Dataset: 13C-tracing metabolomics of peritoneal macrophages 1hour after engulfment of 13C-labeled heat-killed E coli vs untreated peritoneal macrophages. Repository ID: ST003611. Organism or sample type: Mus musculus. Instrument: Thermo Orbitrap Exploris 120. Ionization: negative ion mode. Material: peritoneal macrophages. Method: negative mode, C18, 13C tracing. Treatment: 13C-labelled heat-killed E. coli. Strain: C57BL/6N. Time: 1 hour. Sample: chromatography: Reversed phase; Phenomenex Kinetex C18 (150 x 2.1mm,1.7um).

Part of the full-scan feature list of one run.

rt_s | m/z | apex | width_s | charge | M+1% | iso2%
40 | 408.969 | 6.2e5 | 3 | - | - | -
40 | 580.905 | 5.7e5 | 4 | - | - | -
40 | 182.013 | 4.9e5 | 5 | - | - | -
40 | 670.839 | 4.7e5 | 4 | - | - | -
40 | 159.939 | 4.3e5 | 3 | - | - | -
40 | 460.925 | 3.9e5 | 4 | - | - | -
40 | 378.922 | 3.8e5 | 6 | - | - | -
40 | 514.934 | 3.0e5 | 2 | - | - | -
40 | 364.961 | 2.9e5 | 3 | - | - | -
40 | 288.989 | 2.4e5 | 3 | - | - | -
40 | 531.889 | 2.4e5 | 3 | - | - | -
40 | 176.976 | 2.3e5 | 5 | - | - | -
40 | 312.951 | 2.2e5 | 3 | - | - | -
40 | 394.954 | 2.1e5 | 3 | - | - | -
40 | 161.936 | 2.0e5 | 3 | - | - | -
40 | 370.992 | 1.9e5 | 2 | - | - | -
40 | 484.887 | 1.7e5 | 5 | - | - | -
40 | 596.937 | 1.7e5 | 3 | - | - | -
40 | 153.015 | 1.7e5 | 4 | - | - | -
40 | 624.932 | 1.6e5 | 3 | - | - | -
40 | 476.957 | 1.6e5 | 3 | - | - | -
40 | 131.944 | 1.4e5 | 2 | - | - | -
40 | 500.918 | 1.4e5 | 3 | - | - | -
40 | 218.986 | 1.3e5 | 6 | - | - | -
40 | 382.956 | 1.3e5 | 2 | - | - | -
40 | 130.944 | 9.9e5 | 3 | - | - | -
40 | 71.012 | 8.8e5 | 7 | - | - | -
40 | 436.964 | 6.6e5 | 4 | - | - | -
40 | 469.029 | 6.6e5 | 3 | 1 | 14 | -
40 | 385.008 | 6.5e5 | 2 | - | - | -
40 | 373.010 | 6.1e5 | 3 | - | - | -
40 | 604.867 | 5.8e5 | 4 | - | - | -
40 | 509.022 | 5.4e5 | 3 | 1 | 18 | -
40 | 518.967 | 5.0e5 | 3 | - | - | -
40 | 413.003 | 5.0e5 | 3 | - | - | -
40 | 490.972 | 4.5e5 | 2 | - | - | -
40 | 71.014 | 4.3e5 | 2 | - | - | -
40 | 710.831 | 4.0e5 | 4 | - | - | -
40 | 502.936 | 3.9e5 | 3 | - | - | -
40 | 662.908 | 3.6e5 | 3 | - | - | -
40 | 704.919 | 3.1e5 | 2 | - | - | -
40 | 221.002 | 3.1e5 | 3 | - | - | -
40 | 185.118 | 2.6e5 | 4 | - | - | -
40 | 455.014 | 2.6e5 | 3 | - | - | -
40 | 145.014 | 2.4e5 | 2 | - | - | -
40 | 768.873 | 2.4e5 | 2 | - | - | -
40 | 495.006 | 2.2e5 | 2 | - | - | -
40 | 792.834 | 2.1e5 | 3 | - | - | -
40 | 608.900 | 2.0e5 | 3 | - | - | -
40 | 800.764 | 1.9e5 | 5 | - | - | -
40 | 101.934 | 1.8e5 | 2 | - | - | -
40 | 468.946 | 1.8e5 | 1 | - | - | -
40 | 499.912 | 1.6e5 | 4 | - | - | -
40 | 346.974 | 1.5e5 | 4 | - | - | -
40 | 666.942 | 1.5e5 | 1 | - | - | -
40 | 284.956 | 1.5e5 | 4 | - | - | -
40 | 696.989 | 1.5e5 | 1 | - | - | -
40 | 550.858 | 1.5e5 | 4 | - | - | -
40 | 219.015 | 1.5e5 | 2 | - | - | -
40 | 248.985 | 1.5e5 | 4 | - | - | -
40 | 672.854 | 1.4e5 | 2 | - | - | -
40 | 466.975 | 1.4e5 | 2 | - | - | -
40 | 300.953 | 1.4e5 | 4 | - | - | -
40 | 393.941 | 1.4e5 | 6 | - | - | -
40 | 690.903 | 1.4e5 | 2 | - | - | -
40 | 204.124 | 1.4e5 | 2 | - | - | -
40 | 541.918 | 1.3e5 | 4 | - | - | -
40 | 572.975 | 1.3e5 | 2 | - | - | -
40 | 136.099 | 1.3e5 | 5 | - | - | -
40 | 834.844 | 1.2e5 | 2 | - | - | -
40 | 448.904 | 1.2e5 | 4 | - | - | -
40 | 562.856 | 1.1e5 | 2 | - | - | -
40 | 459.914 | 1.1e5 | 6 | - | - | -
40 | 826.914 | 1.1e5 | 1 | - | - | -
40 | 340.946 | 1.1e5 | 3 | - | - | -
40 | 75.009 | 1.1e6 | 5 | - | - | -
40 | 574.994 | 8.7e5 | 3 | 1 | 17 | -
40 | 129.019 | 8.2e5 | 2 | - | - | -
40 | 588.835 | 5.6e5 | 6 | - | - | -
40 | 227.101 | 5.4e5 | 5 | - | - | -
40 | 614.986 | 5.1e5 | 2 | - | - | -
40 | 646.877 | 5.0e5 | 4 | 1 | 18 | -
40 | 233.030 | 5.0e5 | 2 | - | - | -
40 | 157.012 | 4.8e5 | 2 | - | - | -
40 | 638.947 | 4.7e5 | 2 | - | - | -
40 | 628.828 | 4.4e5 | 5 | - | - | -
40 | 442.993 | 4.2e5 | 3 | - | - | -
40 | 686.870 | 4.1e5 | 3 | - | - | -
40 | 546.825 | 3.7e5 | 6 | - | - | -
40 | 590.968 | 3.7e5 | 2 | - | - | -
40 | 94.981 | 3.4e5 | 2 | - | - | -
40 | 560.978 | 3.1e5 | 3 | - | - | -
40 | 584.939 | 3.0e5 | 3 | - | - | -
40 | 680.958 | 3.0e5 | 2 | - | - | -
40 | 744.911 | 2.5e5 | 2 | - | - | -
40 | 718.761 | 2.5e5 | 6 | - | - | -
40 | 185.091 | 2.3e5 | 5 | - | - | -
40 | 752.841 | 2.3e5 | 4 | - | - | -
40 | 600.971 | 2.1e5 | 2 | - | - | -
40 | 720.950 | 2.0e5 | 2 | - | - | -
